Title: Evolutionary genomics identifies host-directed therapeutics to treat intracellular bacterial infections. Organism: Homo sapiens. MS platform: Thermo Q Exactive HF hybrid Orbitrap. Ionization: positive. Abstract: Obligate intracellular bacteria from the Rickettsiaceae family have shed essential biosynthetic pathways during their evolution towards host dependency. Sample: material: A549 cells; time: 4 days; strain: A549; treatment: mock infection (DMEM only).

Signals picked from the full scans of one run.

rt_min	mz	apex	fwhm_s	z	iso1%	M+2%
9.27	831.7191	1.3e6	10	-	-	-
9.27	892.7953	1.1e6	12	1	66	-
9.27	573.4880	8.8e5	9	-	-	-
9.28	1401.9702	1.9e6	7	1	53	-
9.28	875.7898	1.7e6	16	1	38	-
9.29	819.7241	1.2e6	18	-	-	-
9.30	1421.9428	6.0e6	7	1	91	44
9.30	1399.9638	4.6e6	7	1	86	-
9.30	969.8355	4.1e6	5	1	63	22
9.30	301.7885	8.9e5	7	-	-	-
9.31	928.7729	4.6e6	8	1	60	18
9.31	886.7870	1.5e6	14	1	65	-
9.31	942.7553	1.3e6	14	1	75	-
9.31	795.6476	1.2e6	19	-	-	-
9.31	995.8510	8.7e5	7	1	66	-
9.31	1443.9209	8.0e5	4	1	86	-
9.33	840.7075	5.3e6	6	1	62	-
9.35	924.8013	9.7e5	6	1	52	-
9.36	1425.9787	1.9e6	7	1	78	35
9.37	896.7124	2.8e6	5	1	59	21
9.37	1447.9584	2.6e6	8	1	90	54
9.37	1128.3151	9.7e5	5	1	105	94
9.38	1378.9751	2.1e6	7	1	89	-
9.40	951.8205	1.7e6	9	1	38	-
9.40	936.8022	1.9e6	9	1	72	26
9.41	724.6813	2.8e6	12	1	52	17
9.41	871.6785	1.9e6	8	1	53	-
9.41	778.6920	1.7e6	11	1	51	16
9.41	922.7854	1.0e6	9	-	-	-
9.41	1387.9646	8.5e5	6	1	90	43
9.41	1493.0214	8.4e5	13	1	97	-
9.41	1380.9829	8.4e5	6	-	-	-
9.41	729.6369	7.4e5	8	1	46	-
9.42	1404.9904	8.9e6	6	1	83	40
9.42	950.8169	2.5e6	9	-	-	-
9.42	1409.9431	1.3e6	7	1	88	42
9.42	907.7540	8.9e5	10	-	-	-
9.43	821.6631	1.4e6	14	-	-	-
9.43	921.7717	1.3e6	7	-	-	-
9.44	962.8173	2.2e6	11	1	67	-
9.44	948.8023	1.0e6	9	1	75	-
9.45	750.6971	6.5e6	6	1	56	16
9.45	755.6522	1.3e6	5	1	59	18
9.46	976.8329	3.1e6	9	1	71	-
9.46	901.8051	1.2e6	17	-	-	-
9.46	897.6940	3.0e6	8	1	69	22
9.46	822.6664	8.8e5	11	-	-	-
9.46	933.7657	8.1e5	8	1	92	-
9.46	1473.9741	7.6e5	8	1	80	-
9.47	923.7091	8.0e5	5	1	85	29
9.49	847.6784	9.8e5	9	-	-	-
9.49	1435.9604	8.5e5	6	1	73	41
9.52	1431.0057	5.9e6	7	1	87	45
9.52	237.1119	8.2e5	6	-	-	-
9.52	1414.9844	7.8e5	6	-	-	-
9.53	894.7433	8.3e6	12	1	53	-
9.53	923.7586	2.9e6	6	1	37	10
9.53	301.7885	2.5e6	3	-	-	-
9.53	220.1818	2.5e6	5	-	-	-
9.53	901.6470	1.7e6	5	1	88	38
9.53	220.4325	1.7e6	5	-	-	-
9.53	886.7612	1.2e6	5	1	52	-
9.53	984.7643	1.2e6	5	1	68	25
9.53	535.3782	1.1e6	5	1	49	-
9.53	781.6128	1.0e6	4	-	-	-
9.53	603.4411	1.0e6	5	1	57	-
9.53	523.3784	9.0e5	4	-	-	-
9.53	713.5504	9.0e5	5	-	-	-
9.53	671.5032	8.3e5	5	1	53	-
9.53	577.4250	8.2e5	5	1	40	-
9.54	936.7803	6.9e6	5	1	64	22
9.54	1366.9749	2.9e6	6	1	85	49
9.54	220.1748	2.4e6	5	2	22	-
9.54	220.4256	1.7e6	5	-	-	-
9.54	399.2528	8.5e5	5	-	-	-
9.54	455.3152	7.5e5	5	1	37	-
9.55	664.6966	1.8e6	5	1	52	-
9.55	301.7977	1.2e6	2	-	-	-
9.55	509.3628	8.5e5	5	-	-	-
9.55	884.7288	2.9e6	5	1	15	-
9.55	1458.0235	2.0e6	7	1	63	-
9.55	467.3156	1.2e6	5	-	-	-
9.55	882.2074	1.0e6	5	-	-	-
9.56	907.7262	3.6e6	6	-	-	-
9.56	1397.9437	3.1e6	7	1	80	38
9.57	921.7421	7.3e6	5	1	81	-
9.57	914.7952	9.6e5	7	-	-	-
9.58	740.6762	5.5e6	5	1	50	13
9.58	1375.9636	3.4e6	7	1	101	47
9.58	804.7075	2.9e6	16	1	61	-
9.58	1457.0200	2.2e6	7	-	-	-
9.58	1469.0210	6.3e6	16	1	87	-
9.58	1425.9675	5.6e6	7	1	34	-
9.58	926.8166	1.9e6	14	1	63	-
9.58	888.7750	1.7e6	4	1	76	29
9.58	988.8327	1.6e6	9	-	-	-
9.58	824.7663	7.8e5	6	1	59	-
9.59	912.8039	1.8e6	8	1	65	-
9.59	1002.8489	1.2e6	15	1	75	-
9.59	854.7228	8.1e5	3	-	-	-
